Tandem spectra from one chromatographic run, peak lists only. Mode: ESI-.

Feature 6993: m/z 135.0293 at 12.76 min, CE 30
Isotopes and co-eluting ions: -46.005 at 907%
65.0128 108
65.9966 23
78.9576 17
92.0235 771
92.0490 17
93.0268 30
93.0323 19
99.9235 26
117.9167 160
135.0293 999

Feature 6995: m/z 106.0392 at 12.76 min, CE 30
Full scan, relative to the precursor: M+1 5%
64.0175 126
65.0128 165
106.0392 999

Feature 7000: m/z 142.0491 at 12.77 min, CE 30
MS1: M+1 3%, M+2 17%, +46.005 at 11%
78.9167 64
90.1164 52
98.9372 76
99.0430 224
99.9240 48
110.0814 44
113.9245 499
114.0538 47
116.0235 207
142.0491 999

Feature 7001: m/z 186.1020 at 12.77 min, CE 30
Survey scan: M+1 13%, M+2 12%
59.0118 41
65.0125 33
97.0638 32
114.0544 23
118.9246 38
121.0501 284
125.0953 709
132.0546 44
144.0544 70
145.0498 33
159.0659 94
160.0492 36
170.0705 71
186.1015 999

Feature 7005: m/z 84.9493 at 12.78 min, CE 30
68.9545 38
84.9493 999

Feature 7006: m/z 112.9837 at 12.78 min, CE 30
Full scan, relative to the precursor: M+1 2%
68.9939 999
69.0327 87
85.0274 85
97.9294 959
112.9836 63

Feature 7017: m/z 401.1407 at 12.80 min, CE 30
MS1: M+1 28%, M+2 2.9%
99.9239 999
100.9241 61
100.9317 105
115.9188 452
116.9266 529
117.9268 36
127.9554 30
235.0053 20
253.0157 38
266.0237 26
293.0461 21
383.1304 34
397.1092 49
401.1406 340

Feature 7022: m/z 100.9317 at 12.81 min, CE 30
57.0327 14
73.0275 6
100.9316 999

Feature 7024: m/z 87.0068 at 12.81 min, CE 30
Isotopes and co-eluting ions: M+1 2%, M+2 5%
59.0123 18
87.0069 999

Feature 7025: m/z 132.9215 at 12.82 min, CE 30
65.0128 32
92.0235 23
100.9317 62
106.0393 20
107.0344 72
115.9188 999
116.9189 127
132.9215 95

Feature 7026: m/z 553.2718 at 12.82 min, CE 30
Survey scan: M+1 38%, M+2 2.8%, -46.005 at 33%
191.9979 40
226.2500 32
234.0090 999
234.0329 28
235.0123 36
268.2360 27
329.2473 87
493.3119 27

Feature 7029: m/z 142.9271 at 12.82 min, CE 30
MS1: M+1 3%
78.9168 108
89.0123 138
99.0429 233
100.0747 246
102.0540 205
113.9243 999
115.9459 96
116.0234 540
125.1185 92
126.0535 138

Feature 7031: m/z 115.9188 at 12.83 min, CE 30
73.0276 13
99.9239 199
100.9241 13
115.9188 999

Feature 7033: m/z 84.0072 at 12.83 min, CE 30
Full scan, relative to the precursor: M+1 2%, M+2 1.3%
52.9596 57
57.9916 86
68.9545 999
71.9054 33
75.9771 36

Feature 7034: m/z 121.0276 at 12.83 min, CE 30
65.0127 6
65.9967 6
66.0331 12
67.0283 14
79.0283 17
93.0325 13
94.0280 170
108.0197 13
121.0276 999

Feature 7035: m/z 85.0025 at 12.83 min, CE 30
68.9545 657
85.0024 999

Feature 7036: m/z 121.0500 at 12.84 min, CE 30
65.9966 36
66.0331 42
67.0283 103
79.0283 86
92.0239 33
94.0280 999
95.0231 42
121.0501 677

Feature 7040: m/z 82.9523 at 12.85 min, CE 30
66.9574 40
82.9522 999

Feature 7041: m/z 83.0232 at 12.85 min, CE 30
66.9574 277
83.0232 999

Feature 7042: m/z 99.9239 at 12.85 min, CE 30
57.0329 7
73.0277 8
99.9239 999

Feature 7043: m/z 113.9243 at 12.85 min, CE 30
59.0120 12
71.0483 11
97.9294 208
113.9243 999

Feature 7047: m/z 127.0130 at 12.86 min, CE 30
79.0508 45
82.0279 101
83.0483 73
84.0437 211
85.0389 64
99.9242 95
127.0130 999

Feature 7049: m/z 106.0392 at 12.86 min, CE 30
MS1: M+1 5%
64.0175 105
65.0127 182
75.8818 5
106.0391 999

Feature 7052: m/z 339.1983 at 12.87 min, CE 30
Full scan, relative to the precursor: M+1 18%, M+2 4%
183.0101 24
339.1984 999

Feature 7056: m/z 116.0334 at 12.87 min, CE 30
73.0277 66
99.9239 999
100.9241 98

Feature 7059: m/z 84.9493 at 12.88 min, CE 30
57.9917 7
68.9545 40
84.9493 999

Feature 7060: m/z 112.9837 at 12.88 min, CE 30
68.9939 999
69.0329 79
85.0276 81
97.9294 624
112.9839 55

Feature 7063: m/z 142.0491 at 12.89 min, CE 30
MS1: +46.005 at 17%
78.9170 63
98.9371 110
99.0432 95
99.9239 183
113.9244 492
115.0283 93
116.0236 314
142.0492 999

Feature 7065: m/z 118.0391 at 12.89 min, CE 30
59.0121 205
64.0175 223
65.0126 177
65.9965 28
74.0307 91
77.0124 112
91.0280 130
92.0119 37
92.0233 29
99.9236 128
100.9240 956
101.9223 999
101.9280 130
118.0388 556

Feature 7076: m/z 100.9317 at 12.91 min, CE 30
57.0327 12
73.0274 10
74.0229 7
100.9316 999

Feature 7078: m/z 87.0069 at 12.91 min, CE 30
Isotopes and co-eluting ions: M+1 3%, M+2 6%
51.7729 20
57.6539 17
69.3160 90
72.0669 18
87.0069 999

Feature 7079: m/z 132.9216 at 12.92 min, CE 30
65.0127 46
92.0235 26
100.9318 57
106.0392 21
107.0345 66
115.9188 999
116.9190 134
132.9215 91

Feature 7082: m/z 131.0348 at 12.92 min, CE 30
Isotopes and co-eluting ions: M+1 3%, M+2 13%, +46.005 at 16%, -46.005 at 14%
65.0127 300
67.0284 59
77.0126 32
85.0639 13
87.0433 179
89.0127 250
90.0079 81
90.0159 10
91.0283 107
104.0237 29
105.0441 40
113.0224 29
113.9244 167
131.0343 999

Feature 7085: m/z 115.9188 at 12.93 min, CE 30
73.0275 14
99.9239 196
100.9240 15
115.9188 999

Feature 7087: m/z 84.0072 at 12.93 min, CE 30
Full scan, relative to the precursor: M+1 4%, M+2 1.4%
51.0250 30
52.9597 58
57.9917 74
58.8937 27
68.9545 999
68.9994 30

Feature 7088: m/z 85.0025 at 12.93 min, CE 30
68.9545 487
85.0025 999

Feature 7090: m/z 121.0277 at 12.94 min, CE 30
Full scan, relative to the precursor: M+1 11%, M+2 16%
65.0127 7
65.9965 7
66.0079 6
66.0331 8
67.0283 19
68.0122 8
68.0162 28
79.0282 13
92.0239 6
93.0326 8
94.0279 160
95.0233 6
121.0276 999

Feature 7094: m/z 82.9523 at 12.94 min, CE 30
66.9574 39
82.9523 999

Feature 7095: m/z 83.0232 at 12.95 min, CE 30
66.9574 216
83.0232 999

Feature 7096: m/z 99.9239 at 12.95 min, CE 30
57.0329 6
99.9239 999

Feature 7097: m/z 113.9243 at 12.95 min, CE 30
59.0120 8
71.0483 7
97.9294 211
113.9244 999

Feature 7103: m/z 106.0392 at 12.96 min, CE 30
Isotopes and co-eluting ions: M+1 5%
64.0175 108
65.0127 184
106.0391 999

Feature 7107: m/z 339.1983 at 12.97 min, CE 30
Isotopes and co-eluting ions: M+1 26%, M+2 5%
183.0101 30
339.1984 999

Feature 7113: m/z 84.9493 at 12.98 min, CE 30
68.9545 41
84.9493 999

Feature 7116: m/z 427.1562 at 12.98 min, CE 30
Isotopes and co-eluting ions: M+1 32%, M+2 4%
99.9239 969
100.9241 65
100.9317 235
115.9188 999
116.9266 471
117.9265 27
142.9422 29
220.9892 20
239.0006 40
409.1463 57
423.1255 63
427.1563 358

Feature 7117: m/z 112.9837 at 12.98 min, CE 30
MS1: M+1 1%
68.9939 910
69.0327 69
85.0276 46
97.9294 999
112.9839 50

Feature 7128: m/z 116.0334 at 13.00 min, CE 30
73.0276 63
99.9239 999
100.9241 108

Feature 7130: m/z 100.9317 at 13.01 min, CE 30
73.0275 11
100.9316 999

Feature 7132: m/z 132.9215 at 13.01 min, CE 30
65.0127 29
92.0236 22
100.9317 70
107.0343 75
115.9188 999
116.9190 151
132.9215 104

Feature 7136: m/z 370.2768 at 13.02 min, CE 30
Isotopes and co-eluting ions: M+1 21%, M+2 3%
73.0346 429
78.9572 580
88.9692 394
101.0225 881
115.9189 727
148.9888 452
169.8242 453
340.9420 515
370.2766 999

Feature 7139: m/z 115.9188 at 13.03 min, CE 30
73.0276 12
99.9239 199
100.9239 20
115.9188 999

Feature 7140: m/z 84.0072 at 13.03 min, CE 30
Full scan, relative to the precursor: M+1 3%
52.9595 53
57.9916 174
68.9545 999

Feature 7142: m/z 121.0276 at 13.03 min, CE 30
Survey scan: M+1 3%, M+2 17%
65.9967 13
66.0332 7
67.0283 21
79.0282 16
92.0236 6
93.0327 7
94.0279 157
95.0230 6
108.0195 7
121.0276 999

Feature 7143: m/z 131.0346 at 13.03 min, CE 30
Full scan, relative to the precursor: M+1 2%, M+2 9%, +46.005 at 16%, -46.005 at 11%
65.0127 304
67.0284 56
69.0326 12
77.0125 32
81.0437 12
85.0639 21
87.0433 155
89.0126 265
90.0077 79
91.0283 104
104.0235 30
105.0438 22
113.9243 161
131.0343 999

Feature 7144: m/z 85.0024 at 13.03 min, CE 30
57.9917 79
68.9545 432
85.0025 999

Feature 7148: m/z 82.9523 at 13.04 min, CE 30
66.9574 43
82.9523 999

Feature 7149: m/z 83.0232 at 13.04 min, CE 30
66.9575 197
83.0232 999

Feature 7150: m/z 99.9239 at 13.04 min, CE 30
69.6905 14
99.9239 999

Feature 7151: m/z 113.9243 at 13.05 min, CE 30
59.0120 14
71.0482 10
97.9294 205
113.9244 999

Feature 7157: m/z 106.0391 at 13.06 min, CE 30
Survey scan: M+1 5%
64.0175 99
65.0127 175
106.0392 999

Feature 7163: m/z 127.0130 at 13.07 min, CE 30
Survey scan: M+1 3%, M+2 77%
82.0279 324
83.0482 70
84.0433 95
127.0129 999

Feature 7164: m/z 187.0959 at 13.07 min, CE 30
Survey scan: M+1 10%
59.0119 36
65.0127 34
97.0639 38
121.0504 62
125.0953 999
126.0988 67
143.1059 31
145.0502 48
146.0704 83
160.0496 60
169.0851 47
187.0945 750

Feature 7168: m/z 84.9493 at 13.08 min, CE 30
68.9545 38
84.9493 999

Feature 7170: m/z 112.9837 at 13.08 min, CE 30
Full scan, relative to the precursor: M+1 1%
68.9939 999
69.0325 59
85.0278 83
97.9294 601
112.9837 70

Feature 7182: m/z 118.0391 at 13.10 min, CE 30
50.0017 82
59.0121 172
64.0175 269
65.0129 159
72.9911 33
74.0308 48
77.0124 112
91.0281 137
92.0118 29
99.9238 158
100.9240 848
101.9223 999
101.9281 143
118.0388 616

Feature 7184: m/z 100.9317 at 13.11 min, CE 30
57.0327 16
74.0227 5
100.9316 999

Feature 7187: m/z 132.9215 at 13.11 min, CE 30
65.0127 39
92.0236 29
100.9317 51
106.0392 20
107.0343 67
115.9188 999
116.9190 125
132.9215 91

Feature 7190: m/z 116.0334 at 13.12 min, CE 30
73.0277 60
99.9239 999
100.9239 93

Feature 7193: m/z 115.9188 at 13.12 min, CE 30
73.0276 12
99.9239 190
100.9240 18
115.9188 999

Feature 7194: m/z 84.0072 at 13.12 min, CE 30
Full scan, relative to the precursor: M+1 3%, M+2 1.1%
57.9916 222
68.9544 999

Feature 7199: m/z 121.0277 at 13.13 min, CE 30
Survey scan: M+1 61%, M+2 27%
65.0126 6
65.9968 6
66.0080 6
66.0331 7
67.0283 21
79.0282 18
92.0239 6
93.0326 7
94.0280 171
95.0229 8
121.0276 999

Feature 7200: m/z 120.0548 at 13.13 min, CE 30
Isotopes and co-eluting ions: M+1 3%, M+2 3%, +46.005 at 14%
65.0127 115
65.9967 31
66.0078 10
71.0376 13
71.0416 9
79.0284 50
80.0485 8
92.0237 10
93.0075 27
93.0324 13
94.0388 12
105.9580 6
108.0196 33
120.0548 999

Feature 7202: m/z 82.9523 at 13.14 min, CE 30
66.9574 42
82.9523 999

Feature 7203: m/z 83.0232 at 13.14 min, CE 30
66.9574 231
83.0232 999

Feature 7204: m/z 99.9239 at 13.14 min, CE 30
72.9910 5
73.0276 5
99.9239 999

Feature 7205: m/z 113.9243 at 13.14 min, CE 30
59.0119 7
72.0072 6
97.9294 208
113.9243 999

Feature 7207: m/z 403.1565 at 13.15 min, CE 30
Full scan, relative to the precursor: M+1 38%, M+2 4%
99.9239 999
100.9240 74
100.9317 120
115.9188 514
116.9266 655
117.9268 39
127.9552 33
235.0052 27
253.0161 55
266.0245 26
292.0395 23
385.1461 49
399.1251 44
403.1559 450

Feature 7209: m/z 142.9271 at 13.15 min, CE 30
65.0127 213
71.8773 122
89.0124 113
98.9375 143
99.0432 199
100.0382 154
100.0748 417
102.0541 154
113.9242 999
116.0238 440
126.0545 132

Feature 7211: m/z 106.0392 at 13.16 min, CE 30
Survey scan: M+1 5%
64.0176 116
65.0127 328
66.0077 7
71.9640 7
106.0392 999

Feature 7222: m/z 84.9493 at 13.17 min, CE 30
68.9545 38
84.9493 999

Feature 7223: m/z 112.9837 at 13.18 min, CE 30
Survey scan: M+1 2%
68.9939 577
69.0326 39
85.0276 23
97.9294 999

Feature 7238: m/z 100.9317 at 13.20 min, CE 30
58.0281 5
73.0275 7
100.9316 999

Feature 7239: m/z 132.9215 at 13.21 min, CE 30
100.9317 61
107.0344 37
115.9188 999
116.9189 136
132.9215 100

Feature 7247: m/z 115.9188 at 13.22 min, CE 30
73.0275 11
99.9239 205
100.9238 16
115.9188 999

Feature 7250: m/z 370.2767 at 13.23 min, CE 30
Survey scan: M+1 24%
61.9862 90
74.0230 209
105.0175 258
115.9188 130
152.1065 106
170.2019 74
171.1009 999
268.2276 112
282.2502 108
285.2062 391
303.2319 447
308.2563 97
312.2154 120
326.2693 546

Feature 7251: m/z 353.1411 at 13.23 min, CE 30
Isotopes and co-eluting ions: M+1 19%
59.0121 35
96.9582 115
99.9239 480
100.9240 31
100.9318 72
115.9188 245
116.9266 903
117.9268 66
293.2224 36
309.1508 33
311.2326 30
326.2339 45
341.1407 55
353.1413 999

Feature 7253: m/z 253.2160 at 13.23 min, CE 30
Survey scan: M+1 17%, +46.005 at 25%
253.1441 10
253.1601 5
253.2160 999
253.2703 6

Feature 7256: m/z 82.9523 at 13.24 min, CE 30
66.9574 43
82.9523 999

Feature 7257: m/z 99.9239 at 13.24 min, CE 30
99.9239 999
100.0023 15

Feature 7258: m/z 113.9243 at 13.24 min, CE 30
59.0119 11
97.9294 204
113.9244 999

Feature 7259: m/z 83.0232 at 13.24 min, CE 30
66.9574 538
83.0232 999

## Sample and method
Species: Homo sapiens
Preparation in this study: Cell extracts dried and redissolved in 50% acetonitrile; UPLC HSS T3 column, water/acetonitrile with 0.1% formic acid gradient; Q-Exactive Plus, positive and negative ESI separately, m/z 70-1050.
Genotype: SIRT3 knockdown (shSIRT3)
Time: 72 h pyruvate deprivation
Material: colorectal cancer cells
Method: negative mode, HSS T3 reversed phase
Strain: RKO
Treatment: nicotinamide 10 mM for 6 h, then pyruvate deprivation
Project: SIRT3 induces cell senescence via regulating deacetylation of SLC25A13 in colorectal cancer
